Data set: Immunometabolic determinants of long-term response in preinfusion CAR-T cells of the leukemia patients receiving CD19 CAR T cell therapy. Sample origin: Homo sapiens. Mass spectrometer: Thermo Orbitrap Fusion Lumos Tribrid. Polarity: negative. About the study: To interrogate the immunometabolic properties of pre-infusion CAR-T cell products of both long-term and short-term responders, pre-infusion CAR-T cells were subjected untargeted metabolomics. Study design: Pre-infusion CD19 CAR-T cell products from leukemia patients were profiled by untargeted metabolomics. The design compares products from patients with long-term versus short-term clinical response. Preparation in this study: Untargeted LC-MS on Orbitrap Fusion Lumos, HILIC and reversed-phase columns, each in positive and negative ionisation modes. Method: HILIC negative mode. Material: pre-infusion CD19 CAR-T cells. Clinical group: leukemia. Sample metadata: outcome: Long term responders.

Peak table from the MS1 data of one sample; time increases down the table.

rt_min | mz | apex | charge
9.76 | 179.038 | 7.3e4 | 1
9.76 | 201.682 | 5.8e4 | -
9.76 | 202.472 | 5.3e4 | -
9.76 | 280.908 | 5.1e4 | -
9.76 | 342.966 | 4.8e4 | -
9.76 | 210.931 | 3.6e4 | -
9.76 | 130.957 | 3.0e4 | -
9.77 | 73.029 | 2.4e5 | -
9.77 | 175.025 | 8.6e4 | -
9.77 | 258.926 | 7.7e4 | -
9.77 | 220.971 | 5.6e4 | -
9.77 | 257.028 | 3.1e4 | -
9.78 | 178.960 | 2.5e5 | 1
9.78 | 260.963 | 2.1e5 | -
9.78 | 254.948 | 1.6e5 | 1
9.78 | 236.992 | 6.5e4 | -
9.78 | 199.010 | 5.8e4 | -
9.78 | 156.999 | 4.7e4 | -
9.78 | 359.015 | 4.3e4 | -
9.78 | 215.004 | 3.9e4 | -
9.78 | 257.015 | 3.0e4 | -
9.79 | 240.979 | 4.8e4 | -
9.79 | 365.032 | 3.2e4 | -
9.79 | 262.961 | 3.2e4 | -
9.80 | 283.028 | 1.9e5 | -
9.80 | 124.122 | 1.9e5 | -
9.80 | 202.099 | 1.3e5 | -
9.80 | 208.934 | 1.0e5 | -
9.80 | 379.004 | 9.9e4 | 1
9.80 | 231.978 | 9.3e4 | -
9.80 | 196.995 | 9.2e4 | -
9.80 | 202.055 | 8.9e4 | -
9.80 | 320.972 | 8.5e4 | 1
9.80 | 343.037 | 8.0e4 | -
9.80 | 298.919 | 7.2e4 | -
9.80 | 187.010 | 5.4e4 | -
9.80 | 402.975 | 4.1e4 | 1
9.80 | 89.814 | 3.8e4 | -
9.80 | 358.928 | 3.4e4 | -
9.81 | 95.025 | 1.4e5 | -
9.83 | 396.896 | 2.8e4 | -
9.83 | 344.039 | 2.8e4 | -
9.84 | 128.035 | 2.0e5 | -
9.84 | 202.096 | 1.5e5 | -
9.84 | 284.030 | 3.9e4 | -
9.84 | 352.922 | 3.3e4 | -
9.84 | 380.909 | 3.1e4 | -
9.84 | 173.004 | 2.8e4 | -
9.84 | 285.026 | 2.8e4 | -
9.85 | 124.040 | 1.1e5 | -
9.85 | 154.947 | 1.1e5 | -
9.85 | 202.475 | 6.6e4 | -
9.85 | 314.893 | 6.2e4 | -
9.85 | 184.010 | 5.1e4 | -
9.86 | 203.029 | 4.8e4 | -
9.86 | 410.954 | 4.2e4 | -
9.86 | 261.964 | 3.3e4 | -
9.86 | 159.015 | 2.8e4 | -
9.87 | 95.025 | 1.4e5 | -
9.87 | 106.041 | 1.2e5 | -
9.87 | 96.974 | 4.3e4 | -
9.88 | 96.972 | 3.7e4 | -
9.89 | 202.061 | 1.1e5 | -
9.89 | 202.057 | 8.7e4 | -
9.89 | 201.686 | 7.4e4 | -
9.90 | 175.025 | 1.0e5 | -
9.91 | 124.122 | 2.0e5 | -
9.91 | 174.955 | 4.0e4 | -
9.91 | 256.937 | 2.8e4 | -
9.92 | 78.961 | 2.8e4 | -
9.94 | 128.035 | 1.9e5 | -
9.94 | 129.056 | 1.4e5 | -
9.94 | 314.915 | 3.1e4 | -
9.94 | 292.983 | 2.6e4 | -
9.95 | 199.010 | 4.5e4 | -
9.95 | 202.047 | 4.5e4 | -
9.95 | 350.933 | 3.0e4 | -
9.96 | 95.025 | 1.5e5 | -
9.96 | 98.025 | 1.5e5 | -
9.97 | 116.025 | 1.8e5 | -
9.97 | 91.030 | 1.5e5 | -
9.98 | 121.030 | 1.8e5 | -
10.00 | 73.029 | 2.5e5 | -
10.01 | 91.030 | 1.5e5 | -
10.02 | 202.048 | 4.7e4 | -
10.02 | 257.028 | 3.6e4 | -
10.02 | 114.020 | 1.2e5 | -
10.06 | 124.122 | 2.0e5 | -
10.06 | 98.025 | 1.4e5 | -
10.06 | 202.472 | 3.6e4 | -
10.07 | 73.029 | 2.4e5 | -
10.07 | 91.030 | 1.4e5 | -
10.07 | 103.004 | 7.2e4 | -
10.08 | 202.061 | 1.6e5 | -
10.09 | 201.685 | 7.5e4 | -
10.10 | 88.004 | 2.4e5 | -
10.10 | 91.030 | 1.4e5 | -
10.11 | 124.122 | 2.1e5 | 1
10.11 | 121.030 | 1.8e5 | -
10.11 | 179.038 | 6.7e4 | -
10.11 | 202.106 | 4.5e4 | -
10.11 | 78.961 | 3.0e4 | -
10.12 | 115.040 | 1.8e5 | -
10.12 | 128.035 | 1.8e5 | -
10.16 | 101.024 | 1.3e5 | -
10.16 | 202.058 | 5.6e4 | -
10.18 | 124.122 | 1.9e5 | -
10.19 | 95.025 | 1.7e5 | -
10.20 | 132.868 | 2.7e4 | -
10.21 | 98.025 | 1.6e5 | -
10.21 | 91.030 | 1.5e5 | -
10.21 | 118.041 | 3.8e4 | -
10.22 | 85.004 | 2.8e5 | -
10.22 | 202.090 | 2.7e5 | -
10.22 | 115.040 | 1.8e5 | -
10.22 | 201.682 | 6.6e4 | -
10.23 | 133.014 | 2.1e5 | -
10.23 | 175.025 | 1.3e5 | -
10.24 | 202.064 | 2.9e5 | -
10.25 | 202.475 | 6.5e4 | -
10.26 | 157.014 | 3.1e4 | -
10.27 | 109.041 | 1.6e5 | -
10.27 | 202.046 | 3.4e4 | -
10.29 | 91.030 | 1.8e5 | -
10.29 | 103.004 | 1.1e5 | -
10.29 | 118.023 | 6.7e4 | -
10.29 | 257.028 | 3.9e4 | -
10.29 | 236.978 | 3.0e4 | -
10.30 | 88.004 | 2.1e5 | -
10.30 | 202.090 | 1.6e5 | -
10.30 | 202.055 | 5.0e4 | -
10.30 | 286.898 | 4.0e4 | -
10.33 | 88.004 | 2.1e5 | -
10.33 | 124.122 | 1.9e5 | -
10.33 | 128.035 | 1.7e5 | -
10.34 | 83.025 | 1.8e5 | -
10.34 | 202.050 | 3.2e4 | -
10.38 | 91.030 | 1.7e5 | 1
10.38 | 202.090 | 1.7e5 | -
10.40 | 202.053 | 3.2e4 | -
10.41 | 202.090 | 1.7e5 | -
10.41 | 201.682 | 3.7e4 | -
10.41 | 175.025 | 7.1e4 | -
10.41 | 103.004 | 5.5e4 | -
10.44 | 91.030 | 1.7e5 | -
10.46 | 96.973 | 2.7e4 | -
10.48 | 98.025 | 2.6e5 | -
10.48 | 128.035 | 1.7e5 | -
10.48 | 175.025 | 9.5e4 | -
10.48 | 122.036 | 4.4e4 | -
10.49 | 124.052 | 3.9e4 | -
10.50 | 115.040 | 1.7e5 | -
10.50 | 136.052 | 3.8e4 | -
10.51 | 202.090 | 2.3e5 | -
10.51 | 201.685 | 5.5e4 | -
10.51 | 107.036 | 2.8e4 | -
10.51 | 82.030 | 4.8e4 | -
10.52 | 202.054 | 3.3e4 | -
10.53 | 86.025 | 4.8e4 | -
10.54 | 115.040 | 1.7e5 | 1
10.56 | 109.041 | 2.2e5 | 1
10.56 | 91.030 | 1.8e5 | -
10.56 | 134.036 | 4.5e4 | -
10.56 | 107.025 | 4.4e4 | -
10.56 | 110.036 | 3.8e4 | -
10.56 | 148.052 | 3.6e4 | -
10.56 | 121.041 | 3.0e4 | -
10.57 | 83.025 | 2.7e5 | 1
10.57 | 139.051 | 4.3e4 | -
10.57 | 169.062 | 3.5e4 | -
10.57 | 130.041 | 3.2e4 | -
10.59 | 88.004 | 2.2e5 | -
10.59 | 291.989 | 8.8e4 | -
10.59 | 202.049 | 3.6e4 | -
10.61 | 124.122 | 1.9e5 | -
10.61 | 108.020 | 2.8e4 | -
10.62 | 133.014 | 1.8e5 | -
10.62 | 202.090 | 1.5e5 | -
10.62 | 175.025 | 1.0e5 | -
10.62 | 103.004 | 7.4e4 | -
10.62 | 85.004 | 2.9e5 | -
10.62 | 91.030 | 1.7e5 | 1
10.64 | 88.004 | 2.2e5 | -
10.64 | 152.047 | 3.0e4 | -
10.67 | 247.956 | 5.4e4 | -
10.68 | 115.040 | 1.8e5 | -
10.69 | 125.036 | 5.8e4 | -
10.70 | 96.976 | 2.9e4 | -
10.73 | 128.035 | 1.8e5 | -
10.73 | 215.960 | 7.5e4 | -
10.74 | 124.122 | 1.8e5 | -
10.74 | 202.061 | 1.1e5 | -
10.74 | 188.986 | 2.8e4 | -
10.75 | 223.020 | 3.8e4 | -
10.76 | 202.049 | 3.8e4 | -
10.78 | 115.040 | 1.8e5 | -
10.80 | 292.913 | 1.5e5 | -
10.80 | 314.979 | 1.1e5 | -
10.80 | 208.921 | 8.3e4 | -
10.80 | 374.916 | 4.4e4 | -
10.80 | 201.683 | 3.9e4 | -
10.80 | 382.882 | 2.8e4 | -
10.80 | 266.947 | 2.8e4 | -
10.80 | 167.046 | 2.8e4 | -
10.81 | 91.030 | 1.5e5 | -
10.81 | 330.869 | 4.7e4 | -
10.82 | 202.050 | 5.4e4 | -
10.83 | 218.960 | 3.6e4 | -
10.83 | 270.848 | 3.3e4 | -
10.83 | 242.966 | 3.1e4 | -
10.83 | 96.976 | 3.0e4 | -
10.84 | 240.970 | 5.9e4 | -
10.84 | 269.943 | 2.7e4 | -
10.85 | 88.004 | 2.4e5 | -
10.85 | 121.030 | 2.0e5 | -
10.87 | 96.976 | 3.1e4 | -
10.88 | 115.040 | 2.1e5 | -
10.88 | 91.030 | 1.6e5 | -
10.88 | 238.902 | 2.8e4 | -
10.90 | 352.851 | 2.7e4 | -
10.91 | 128.035 | 1.7e5 | -
10.93 | 236.971 | 1.3e5 | -
10.93 | 202.061 | 1.2e5 | -
10.95 | 122.025 | 1.3e5 | -
10.95 | 96.976 | 3.8e4 | -
10.96 | 128.035 | 1.8e5 | -
10.96 | 202.058 | 4.2e4 | -
10.98 | 112.999 | 3.0e5 | -
10.99 | 88.004 | 2.6e5 | -
10.99 | 115.040 | 2.2e5 | -
10.99 | 87.009 | 2.0e5 | -
11.00 | 233.978 | 1.1e5 | -
11.03 | 124.122 | 1.8e5 | -
11.03 | 202.473 | 3.1e4 | -
11.05 | 101.036 | 2.8e4 | -
11.05 | 121.030 | 2.2e5 | -
11.05 | 124.040 | 1.9e5 | -
11.05 | 202.090 | 1.3e5 | -
11.06 | 115.040 | 2.4e5 | -
11.06 | 95.025 | 2.3e5 | -
11.06 | 116.035 | 1.5e5 | -
11.07 | 87.009 | 2.2e5 | 1
11.07 | 91.030 | 1.8e5 | -
11.09 | 128.035 | 1.9e5 | -
11.09 | 100.004 | 1.5e5 | -
11.09 | 110.025 | 9.7e4 | -
11.09 | 165.067 | 3.1e4 | -
11.10 | 124.122 | 1.9e5 | -
11.11 | 88.004 | 3.0e5 | -
11.13 | 202.054 | 4.9e4 | -
11.14 | 128.035 | 1.9e5 | -
11.14 | 124.122 | 1.8e5 | -
11.14 | 157.062 | 2.7e4 | -
11.15 | 106.041 | 2.3e5 | 1
11.15 | 109.041 | 1.8e5 | 1
11.15 | 113.036 | 5.0e4 | -
11.15 | 120.057 | 3.8e4 | -
11.15 | 122.036 | 3.6e4 | -
11.15 | 132.057 | 2.7e4 | -
11.15 | 87.009 | 2.2e5 | -
11.15 | 151.051 | 5.2e4 | -
11.15 | 123.056 | 5.1e4 | -
11.17 | 202.090 | 1.4e5 | -
11.17 | 230.980 | 1.1e5 | -
11.17 | 390.965 | 6.5e4 | -
11.18 | 128.035 | 1.8e5 | -
11.18 | 249.978 | 4.1e4 | -
11.18 | 126.031 | 2.8e4 | -
11.18 | 202.105 | 2.7e4 | -
11.19 | 124.040 | 1.9e5 | -
11.20 | 88.004 | 2.5e5 | -
11.21 | 124.122 | 1.7e5 | -
11.21 | 96.976 | 4.4e4 | -
11.22 | 202.061 | 5.7e4 | -
11.23 | 121.030 | 2.4e5 | -
11.23 | 202.050 | 3.2e4 | -
11.24 | 115.040 | 2.5e5 | -
11.24 | 202.090 | 1.4e5 | -
11.25 | 88.004 | 2.5e5 | -
11.25 | 202.475 | 3.9e4 | -
11.26 | 91.030 | 1.6e5 | 1
11.26 | 128.035 | 1.6e5 | -
11.27 | 100.004 | 1.6e5 | -
11.30 | 202.472 | 3.5e4 | 3
11.31 | 87.009 | 2.3e5 | -
11.31 | 122.025 | 1.5e5 | -
11.32 | 124.040 | 2.0e5 | -
11.32 | 124.122 | 1.9e5 | 1
11.35 | 368.899 | 3.8e4 | -
11.35 | 144.030 | 3.0e4 | -
11.35 | 123.022 | 5.9e4 | -
11.36 | 88.004 | 2.6e5 | -
11.36 | 128.035 | 1.8e5 | -
11.37 | 87.020 | 4.1e4 | -
11.41 | 91.030 | 1.5e5 | -
11.41 | 236.948 | 3.4e4 | -
11.42 | 245.944 | 3.3e4 | -
11.43 | 124.122 | 1.8e5 | -
11.43 | 202.061 | 1.0e5 | -
11.43 | 135.051 | 9.6e4 | -
11.43 | 299.006 | 9.2e4 | -
11.43 | 202.054 | 4.2e4 | -
11.44 | 88.004 | 2.7e5 | -
11.46 | 159.078 | 3.3e4 | -
11.46 | 358.944 | 3.1e4 | -
11.48 | 276.941 | 8.6e4 | -
11.49 | 101.024 | 2.0e5 | -
11.49 | 374.992 | 4.2e4 | -
11.49 | 202.987 | 3.6e4 | -
11.50 | 122.025 | 1.6e5 | -
11.51 | 128.035 | 1.9e5 | 1
11.51 | 202.090 | 1.3e5 | -
11.51 | 220.996 | 4.1e4 | -
11.52 | 124.122 | 1.8e5 | -
11.52 | 94.030 | 1.2e5 | -
11.53 | 134.053 | 2.7e4 | -
11.56 | 192.959 | 3.0e4 | -
11.57 | 124.122 | 1.7e5 | 1
11.60 | 115.040 | 2.6e5 | -
11.60 | 91.030 | 1.7e5 | -
11.60 | 127.001 | 8.4e4 | -
11.60 | 208.930 | 4.9e4 | -
11.60 | 147.020 | 2.7e4 | -
11.61 | 88.004 | 2.7e5 | -
11.61 | 87.009 | 2.3e5 | -
11.61 | 112.015 | 6.1e4 | -
11.62 | 124.122 | 1.8e5 | -
11.62 | 170.833 | 1.7e5 | -
11.62 | 172.831 | 8.2e4 | -
11.62 | 273.979 | 3.0e4 | -
11.62 | 416.022 | 3.0e4 | -
11.62 | 168.836 | 9.9e4 | -
11.62 | 174.829 | 4.4e4 | -
11.63 | 122.025 | 1.7e5 | -
11.63 | 164.836 | 7.6e4 | -
11.63 | 96.976 | 4.1e4 | -
11.64 | 202.472 | 3.3e4 | -
11.67 | 115.040 | 2.5e5 | 1
11.67 | 128.035 | 1.9e5 | -
11.68 | 118.030 | 7.9e4 | -
11.68 | 282.958 | 3.2e4 | -
11.69 | 83.050 | 2.7e4 | -
11.69 | 244.898 | 2.6e4 | -
11.71 | 184.887 | 3.4e4 | -
11.71 | 202.106 | 2.8e4 | -
11.71 | 115.040 | 2.5e5 | -
11.71 | 160.842 | 2.4e5 | -
11.71 | 162.839 | 2.2e5 | -
11.71 | 186.866 | 3.7e4 | -
11.72 | 96.976 | 3.8e4 | -
11.73 | 87.009 | 2.3e5 | -
11.77 | 314.905 | 3.9e4 | -
11.78 | 88.004 | 2.6e5 | -
11.78 | 91.030 | 1.6e5 | -
11.78 | 202.060 | 8.7e4 | -
11.78 | 202.049 | 3.0e4 | -
11.80 | 112.999 | 2.8e5 | -
11.83 | 336.887 | 7.1e4 | -
11.83 | 202.028 | 2.7e4 | -
11.84 | 273.891 | 3.5e4 | -
11.85 | 202.055 | 6.3e4 | -
11.86 | 112.999 | 2.8e5 | -
11.86 | 88.004 | 2.5e5 | -
11.88 | 96.976 | 3.3e4 | -
11.88 | 274.887 | 3.7e4 | -
11.90 | 85.004 | 2.6e5 | -
11.90 | 91.030 | 1.8e5 | -
11.91 | 202.475 | 3.9e4 | -
11.93 | 202.050 | 3.2e4 | -
11.93 | 456.846 | 2.6e4 | -
11.95 | 85.004 | 3.1e5 | -
11.95 | 177.903 | 4.1e4 | -
11.96 | 91.030 | 1.5e5 | -
11.97 | 119.017 | 2.2e5 | -
11.97 | 201.683 | 4.4e4 | -
11.99 | 202.027 | 2.7e4 | -
12.00 | 202.061 | 1.0e5 | -
12.00 | 156.925 | 3.5e4 | -
12.01 | 202.089 | 2.0e5 | -
12.01 | 338.899 | 3.4e4 | -
12.02 | 85.004 | 2.9e5 | -
12.02 | 198.984 | 4.7e4 | -
12.04 | 334.873 | 7.1e4 | -
12.04 | 256.896 | 2.8e4 | -
12.06 | 88.004 | 2.3e5 | -
12.06 | 202.051 | 4.1e4 | -
12.06 | 96.976 | 3.3e4 | -
12.07 | 154.928 | 1.1e5 | -
12.08 | 336.910 | 2.9e4 | -
12.10 | 213.880 | 7.6e4 | -
12.11 | 202.090 | 2.0e5 | -
12.11 | 179.038 | 1.2e5 | -
12.11 | 201.685 | 4.7e4 | -
12.11 | 112.989 | 3.7e4 | -
12.11 | 112.988 | 3.4e4 | -
12.12 | 215.877 | 3.2e4 | -
12.12 | 358.909 | 3.1e4 | -
12.15 | 187.861 | 7.7e4 | -
12.16 | 202.473 | 3.8e4 | -
12.20 | 315.927 | 2.8e4 | -
